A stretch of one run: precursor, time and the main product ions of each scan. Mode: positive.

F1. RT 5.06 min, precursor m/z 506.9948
265.011 (100), 342.928 (42), 343.878 (34), 344.392 (11), 344.983 (28), 415.107 (14), 470.101 (11), 472.109 (14), 474.186 (13), 475.111 (17), 477.163 (31), 478.134 (13), 487.152 (41), 487.332 (11), 488.172 (51), 489.178 (72), 490.126 (99), 491.230 (31)

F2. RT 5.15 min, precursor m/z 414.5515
126.136 (12), 145.005 (15), 157.115 (16), 171.136 (10), 183.131 (19), 195.059 (10), 209.066 (9), 253.196 (10), 343.274 (73), 344.210 (16), 358.219 (9), 394.315 (12), 396.282 (96), 397.249 (27), 398.319 (56), 399.217 (50), 410.295 (12), 412.293 (100)

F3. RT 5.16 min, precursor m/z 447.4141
209.134 (40), 210.174 (6), 237.156 (100), 238.148 (17), 265.120 (36), 266.173 (4), 411.116 (14), 428.269 (8), 429.179 (25), 430.215 (8), 439.238 (4)

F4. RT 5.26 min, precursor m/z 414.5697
145.059 (10), 147.100 (14), 152.110 (14), 158.990 (11), 200.084 (9), 211.171 (12), 249.984 (9), 251.143 (9), 271.099 (26), 283.901 (9), 343.207 (20), 352.990 (9), 396.298 (100), 396.804 (9), 397.441 (12), 398.280 (13), 399.267 (13), 412.259 (12)

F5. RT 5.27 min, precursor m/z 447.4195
209.130 (32), 210.041 (7), 237.125 (100), 238.175 (20), 265.146 (14), 387.210 (5), 388.088 (4), 410.233 (7), 411.208 (9), 412.253 (5), 413.185 (5), 428.292 (33), 429.107 (16), 429.378 (14), 430.195 (20), 430.387 (5), 431.212 (13)

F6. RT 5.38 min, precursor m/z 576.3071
396.309 (16), 412.326 (16), 413.387 (7), 414.342 (100), 415.284 (30), 416.308 (9), 557.234 (6), 558.294 (15), 559.251 (7), 574.261 (29)

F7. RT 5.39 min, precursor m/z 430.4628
394.292 (5), 400.352 (7), 410.265 (14), 411.293 (21), 412.278 (100), 413.250 (29), 414.287 (33), 428.322 (18)

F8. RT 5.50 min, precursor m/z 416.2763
133.101 (6), 155.116 (8), 159.086 (7), 173.088 (9), 183.151 (8), 213.230 (8), 255.269 (10), 293.085 (10), 370.322 (42), 371.230 (23), 373.272 (7), 381.114 (7), 384.084 (10), 387.097 (8), 397.980 (11), 398.377 (32), 399.291 (12), 414.315 (100)

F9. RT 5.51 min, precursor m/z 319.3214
217.101 (6), 231.047 (14), 232.015 (5), 255.131 (8), 265.111 (4), 267.061 (6), 283.094 (67), 284.065 (15), 300.111 (4), 301.129 (100), 302.096 (14)

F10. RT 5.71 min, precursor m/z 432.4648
166.152 (10), 183.136 (17), 193.084 (9), 195.085 (21), 197.150 (9), 209.050 (24), 211.199 (10), 223.164 (16), 225.068 (19), 226.143 (10), 251.129 (100), 252.118 (10), 269.187 (39), 412.392 (14), 414.320 (66), 415.331 (8), 416.158 (15), 430.247 (23)

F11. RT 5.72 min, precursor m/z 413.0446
148.128 (30), 158.987 (13), 162.127 (30), 301.149 (20), 328.137 (12), 343.239 (13), 367.143 (12), 370.270 (22), 375.172 (13), 381.149 (22), 383.289 (16), 384.219 (15), 393.113 (27), 393.362 (22), 394.211 (100), 395.186 (38), 396.261 (42), 397.181 (16)

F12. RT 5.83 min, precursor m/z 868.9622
398.351 (57), 399.347 (20), 706.390 (100), 707.402 (32), 708.394 (10), 722.410 (88), 723.399 (48), 724.439 (8)

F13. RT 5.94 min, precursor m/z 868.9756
380.303 (5), 398.361 (37), 399.348 (10), 560.337 (7), 706.444 (93), 707.421 (39), 708.408 (10), 722.427 (100), 723.402 (43), 724.398 (12)

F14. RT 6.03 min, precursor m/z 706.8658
380.350 (5), 398.323 (53), 399.315 (16), 400.368 (4), 560.341 (100), 561.339 (38), 562.407 (7)

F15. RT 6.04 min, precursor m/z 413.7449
382.390 (5), 394.274 (17), 395.200 (7), 396.307 (100), 397.287 (35)

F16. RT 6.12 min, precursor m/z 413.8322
157.086 (10), 161.140 (7), 165.157 (7), 171.164 (10), 181.216 (8), 183.057 (7), 197.116 (9), 209.111 (19), 223.145 (9), 251.127 (13), 269.144 (17), 382.319 (66), 383.334 (16), 394.262 (53), 395.350 (19), 396.327 (100), 397.240 (40), 412.318 (35)

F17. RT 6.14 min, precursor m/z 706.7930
380.330 (15), 398.354 (63), 399.304 (15), 541.324 (5), 560.336 (100), 561.344 (39), 562.324 (11), 704.393 (7)

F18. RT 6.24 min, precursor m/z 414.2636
126.084 (5), 382.251 (7), 395.226 (5), 396.314 (25), 397.267 (20), 398.347 (5), 412.269 (100)

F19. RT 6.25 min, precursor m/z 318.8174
219.055 (4), 231.057 (4), 243.065 (5), 255.152 (10), 257.137 (5), 259.100 (8), 265.129 (15), 273.121 (5), 277.127 (14), 281.119 (7), 283.114 (39), 299.095 (100), 300.110 (16), 301.107 (40)

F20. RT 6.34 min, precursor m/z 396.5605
133.136 (12), 142.056 (15), 148.143 (20), 150.151 (24), 155.008 (14), 157.056 (33), 159.147 (26), 162.145 (36), 183.097 (19), 225.113 (13), 253.180 (31), 325.230 (83), 337.194 (14), 338.120 (16), 366.252 (23), 378.295 (13), 380.301 (100), 381.253 (54)

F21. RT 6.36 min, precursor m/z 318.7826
187.106 (5), 203.052 (7), 205.022 (4), 219.126 (5), 231.075 (46), 232.071 (6), 249.050 (24), 255.090 (6), 257.024 (7), 267.039 (87), 267.985 (10), 271.101 (4), 273.087 (9), 281.081 (9), 283.138 (20), 299.070 (100), 300.052 (18), 301.087 (30)

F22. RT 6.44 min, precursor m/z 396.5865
133.076 (35), 150.093 (32), 157.072 (25), 158.965 (24), 253.152 (32), 294.199 (62), 312.287 (23), 325.283 (95), 335.138 (31), 337.151 (41), 352.312 (23), 354.238 (25), 366.299 (31), 377.229 (62), 380.276 (100), 381.191 (47), 381.352 (26), 388.116 (22)

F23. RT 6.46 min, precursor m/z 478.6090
380.365 (100), 381.318 (36), 382.345 (5), 398.324 (53), 399.325 (14)

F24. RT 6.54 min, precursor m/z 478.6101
380.326 (100), 381.307 (32), 382.271 (4), 398.298 (49), 399.279 (13)

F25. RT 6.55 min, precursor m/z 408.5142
136.031 (80), 138.121 (38), 216.015 (29), 253.246 (39), 318.142 (24), 349.175 (64), 350.105 (26), 351.121 (28), 363.170 (40), 366.104 (29), 368.123 (26), 373.203 (25), 378.206 (63), 389.195 (100), 390.171 (79), 391.213 (91), 392.231 (54), 393.228 (33)

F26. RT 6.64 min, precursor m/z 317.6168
187.103 (5), 231.045 (38), 232.074 (5), 249.063 (47), 255.112 (8), 257.088 (6), 259.078 (9), 267.028 (19), 273.106 (17), 281.106 (29), 299.084 (100), 300.092 (17)

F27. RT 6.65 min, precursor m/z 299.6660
187.094 (11), 217.070 (8), 229.098 (5), 231.048 (27), 239.080 (8), 241.082 (8), 253.073 (9), 255.127 (9), 257.080 (12), 263.095 (13), 281.078 (100), 282.058 (14)

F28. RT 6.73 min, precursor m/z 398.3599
128.026 (9), 141.058 (10), 142.070 (8), 143.078 (16), 145.056 (10), 147.129 (11), 157.083 (26), 159.119 (13), 169.100 (10), 171.097 (8), 175.145 (8), 197.148 (14), 211.130 (18), 253.221 (23), 327.266 (29), 382.299 (19), 383.228 (18), 396.292 (100)

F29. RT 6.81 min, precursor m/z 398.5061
126.156 (40), 128.000 (36), 131.112 (39), 147.031 (26), 157.061 (59), 157.185 (27), 159.068 (55), 171.060 (23), 183.066 (42), 197.110 (46), 201.120 (34), 251.084 (39), 279.145 (25), 327.248 (74), 328.189 (37), 380.386 (38), 382.265 (100), 383.269 (89)

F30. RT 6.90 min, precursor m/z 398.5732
126.162 (18), 133.071 (15), 142.073 (28), 145.077 (22), 157.062 (39), 159.102 (19), 169.060 (17), 185.088 (18), 197.112 (17), 199.190 (16), 211.133 (28), 253.174 (74), 254.190 (21), 327.307 (100), 328.267 (31), 382.330 (53), 383.228 (36), 396.290 (22)

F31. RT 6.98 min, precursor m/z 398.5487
126.127 (57), 129.090 (28), 145.137 (28), 147.144 (32), 157.070 (100), 159.096 (42), 183.124 (24), 185.167 (31), 197.098 (52), 253.093 (42), 269.181 (29), 327.216 (94), 328.170 (51), 379.128 (44), 380.342 (51), 382.231 (24), 383.313 (51), 396.276 (28)

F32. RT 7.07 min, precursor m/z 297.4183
152.999 (5), 155.088 (13), 167.049 (5), 191.160 (12), 209.093 (8), 219.143 (14), 247.200 (6), 265.165 (17), 279.178 (100), 280.174 (15)

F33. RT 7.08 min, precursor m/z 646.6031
233.149 (25), 251.176 (13), 268.165 (35), 291.098 (9), 335.106 (10), 352.139 (61), 353.137 (12), 378.131 (75), 379.058 (9), 379.250 (5), 395.109 (100), 396.127 (18), 557.307 (7), 585.247 (6), 603.255 (14), 604.302 (10), 627.239 (14), 629.276 (16)

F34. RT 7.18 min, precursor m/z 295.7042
109.135 (78), 121.131 (26), 125.091 (28), 137.050 (52), 149.084 (31), 153.007 (55), 155.122 (67), 161.164 (19), 167.040 (23), 175.110 (27), 179.144 (29), 189.122 (38), 193.076 (100), 199.112 (26), 207.095 (70), 217.140 (50), 245.181 (32), 263.140 (73)

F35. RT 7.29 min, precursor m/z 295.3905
121.104 (19), 123.127 (19), 125.065 (20), 137.170 (50), 149.085 (18), 151.163 (26), 155.065 (61), 161.134 (38), 167.059 (36), 175.082 (34), 179.125 (29), 189.064 (47), 193.035 (100), 207.073 (79), 217.184 (31), 245.183 (24), 263.110 (79), 277.198 (27)

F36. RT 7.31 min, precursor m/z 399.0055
157.115 (47), 159.122 (41), 171.189 (43), 173.152 (37), 187.056 (33), 197.129 (57), 253.202 (100), 254.161 (29), 255.212 (33), 310.117 (32), 327.206 (56), 336.951 (25), 341.167 (30), 379.211 (50), 380.256 (41), 381.092 (29), 382.271 (63), 383.250 (29)

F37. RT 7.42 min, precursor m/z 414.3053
150.144 (36), 161.115 (11), 163.083 (11), 176.088 (28), 189.123 (13), 204.107 (32), 352.197 (31), 353.176 (14), 355.133 (19), 370.126 (17), 382.240 (27), 383.305 (12), 394.252 (33), 395.184 (32), 396.219 (100), 397.048 (11), 397.280 (23), 412.350 (25)

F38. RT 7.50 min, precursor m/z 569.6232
353.180 (12), 509.282 (100), 510.285 (27)

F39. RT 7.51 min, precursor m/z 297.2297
111.133 (20), 125.151 (43), 135.174 (23), 149.052 (20), 153.028 (48), 155.047 (100), 163.108 (26), 167.013 (43), 181.136 (22), 191.074 (76), 195.105 (20), 209.112 (55), 219.200 (59), 247.109 (26), 265.129 (77), 277.163 (43), 279.156 (54), 280.133 (29)

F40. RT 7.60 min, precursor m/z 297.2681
121.077 (32), 125.081 (30), 149.107 (30), 153.072 (30), 155.080 (80), 163.067 (35), 167.103 (36), 191.139 (65), 209.141 (57), 219.110 (55), 235.193 (27), 237.111 (48), 247.152 (34), 265.139 (83), 277.182 (75), 278.203 (82), 279.186 (100), 280.188 (33)

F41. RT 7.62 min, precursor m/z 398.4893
145.085 (36), 152.147 (20), 157.053 (39), 159.110 (41), 183.043 (21), 253.150 (39), 283.164 (21), 299.158 (23), 327.214 (55), 337.125 (30), 361.280 (33), 378.186 (53), 379.141 (66), 380.219 (94), 381.192 (71), 382.250 (48), 383.261 (27), 396.248 (100)

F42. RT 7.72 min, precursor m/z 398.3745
126.149 (14), 157.131 (21), 225.032 (16), 265.126 (25), 274.257 (14), 319.166 (14), 327.237 (17), 334.259 (38), 335.258 (15), 336.205 (62), 337.158 (26), 338.188 (39), 378.305 (100), 378.998 (19), 379.209 (36), 380.189 (32), 381.226 (26), 396.184 (24)

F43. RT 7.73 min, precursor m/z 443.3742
251.180 (4), 261.154 (20), 269.147 (15), 309.120 (4), 311.148 (5), 395.149 (5), 397.052 (5), 398.323 (5), 407.212 (10), 409.195 (8), 423.263 (6), 424.322 (18), 425.267 (100), 426.248 (55), 427.224 (15)

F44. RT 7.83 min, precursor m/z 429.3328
177.144 (17), 190.088 (17), 233.164 (17), 247.147 (80), 248.150 (48), 249.116 (26), 261.137 (16), 279.110 (17), 310.194 (20), 328.169 (65), 329.157 (21), 345.214 (17), 358.197 (34), 393.304 (28), 411.270 (100), 412.259 (70), 413.316 (23), 414.330 (34)

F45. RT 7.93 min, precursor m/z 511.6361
267.115 (14), 268.125 (5), 450.414 (6), 451.290 (100), 452.259 (53), 453.218 (29)

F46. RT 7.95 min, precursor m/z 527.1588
407.231 (81), 408.269 (12), 428.011 (9), 428.490 (8), 465.249 (23), 466.185 (7), 466.824 (21), 467.194 (100), 468.245 (25), 469.174 (8), 469.846 (14), 470.183 (11), 470.352 (7), 471.152 (6), 471.462 (10), 509.163 (7), 510.195 (17), 511.262 (6)

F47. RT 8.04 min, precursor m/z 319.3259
187.111 (6), 203.050 (4), 205.043 (5), 217.052 (8), 231.046 (38), 249.094 (10), 255.093 (4), 257.104 (8), 265.104 (10), 267.071 (20), 283.124 (86), 284.110 (16), 301.109 (100), 302.086 (17)

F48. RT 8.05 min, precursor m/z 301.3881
187.080 (5), 217.050 (15), 241.088 (4), 255.096 (6), 265.089 (17), 283.111 (100), 284.106 (13)

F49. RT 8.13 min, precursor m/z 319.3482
187.065 (7), 205.054 (5), 217.057 (9), 231.069 (33), 232.037 (5), 249.058 (10), 255.117 (5), 257.160 (9), 265.118 (8), 267.048 (15), 283.129 (79), 284.101 (18), 301.119 (100), 302.104 (17)

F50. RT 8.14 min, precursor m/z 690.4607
354.070 (5), 372.010 (10), 373.031 (19), 374.070 (7), 439.122 (10), 491.218 (7), 584.145 (4), 602.198 (5), 628.203 (5), 654.137 (30), 655.125 (12), 670.299 (7), 671.344 (12), 672.134 (100), 673.144 (36), 674.145 (8)

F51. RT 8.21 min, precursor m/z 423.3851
263.156 (15), 295.132 (38), 296.125 (15), 345.185 (15), 351.081 (35), 352.132 (28), 361.237 (100), 362.258 (53), 363.272 (13), 369.112 (28), 378.248 (25), 379.358 (18), 387.259 (14), 403.258 (28), 404.251 (17), 405.191 (75), 406.231 (14), 407.148 (22)

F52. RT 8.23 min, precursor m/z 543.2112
291.073 (16), 335.711 (15), 396.305 (27), 456.173 (19), 481.320 (19), 483.209 (34), 484.260 (17), 485.216 (30), 505.224 (16), 506.232 (100), 507.142 (42), 507.277 (17), 508.285 (26), 523.325 (62), 524.291 (64), 525.317 (71), 526.231 (37), 527.193 (15)

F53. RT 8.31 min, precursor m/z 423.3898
293.140 (6), 309.064 (5), 345.289 (6), 351.068 (5), 361.199 (30), 362.259 (12), 363.214 (100), 364.202 (26), 377.240 (7), 378.266 (12), 387.247 (10), 403.315 (6), 404.207 (8), 405.247 (26), 406.222 (15)

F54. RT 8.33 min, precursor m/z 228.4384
109.020 (10), 111.071 (32), 123.116 (39), 125.115 (24), 137.866 (17), 143.083 (38), 155.074 (50), 177.114 (11), 183.084 (27), 186.834 (16), 187.933 (25), 195.116 (23), 199.209 (19), 201.176 (8), 209.111 (100)

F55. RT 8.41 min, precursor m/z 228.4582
109.071 (11), 111.116 (39), 134.082 (12), 135.084 (19), 137.178 (15), 151.084 (15), 171.192 (13), 180.084 (15), 184.022 (22), 190.115 (12), 191.131 (76), 204.993 (13), 206.053 (23), 209.147 (100), 213.022 (26), 221.210 (41)

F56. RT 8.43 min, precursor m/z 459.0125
307.127 (11), 381.233 (8), 395.217 (16), 397.163 (33), 399.219 (18), 400.214 (21), 405.221 (12), 413.184 (11), 421.272 (31), 422.258 (16), 423.291 (40), 424.270 (17), 426.263 (77), 427.238 (25), 439.247 (100), 440.259 (52), 441.247 (82), 442.232 (27)

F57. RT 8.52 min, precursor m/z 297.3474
107.129 (34), 109.106 (30), 121.095 (67), 123.098 (37), 135.167 (24), 137.123 (20), 141.062 (57), 149.135 (78), 155.138 (17), 163.138 (22), 167.067 (24), 173.116 (29), 184.028 (100), 185.132 (18), 191.112 (18), 223.149 (19), 237.175 (25), 277.211 (27)

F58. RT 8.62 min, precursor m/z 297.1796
109.093 (13), 121.125 (11), 125.046 (7), 133.079 (12), 135.143 (10), 149.100 (17), 151.149 (39), 167.145 (13), 181.091 (13), 184.053 (10), 188.947 (7), 207.148 (19), 217.173 (14), 223.192 (12), 259.130 (12), 277.176 (100), 278.173 (17), 279.222 (17)

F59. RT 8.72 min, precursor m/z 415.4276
119.089 (100), 120.056 (11), 127.055 (9), 133.075 (31), 251.183 (6), 277.034 (19), 279.055 (8), 284.150 (7), 295.081 (29), 308.149 (8), 357.243 (6), 375.304 (10), 387.135 (8), 395.178 (8), 396.105 (17), 397.196 (66), 398.179 (20), 399.380 (12)

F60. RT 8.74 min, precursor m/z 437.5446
159.116 (6), 161.109 (100), 162.133 (25), 277.174 (19), 303.132 (23), 315.115 (8), 318.130 (8), 376.251 (17), 377.253 (23), 378.252 (9), 381.265 (7), 391.243 (9), 397.255 (6), 403.240 (10), 409.276 (6), 418.219 (32), 419.205 (40), 421.213 (17)

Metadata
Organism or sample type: Fungi
MS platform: amaZon X
Preparation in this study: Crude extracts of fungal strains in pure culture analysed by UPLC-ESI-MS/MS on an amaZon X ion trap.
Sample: method: UPLC-ESI-MS/MS, amaZon X; setting: root endosphere isolate; material: crude extract of pure fungal culture
Title: Metabolomics-based chemotaxonomy of root endophytic fungi - UPLC-ESI-MS/MS dataset
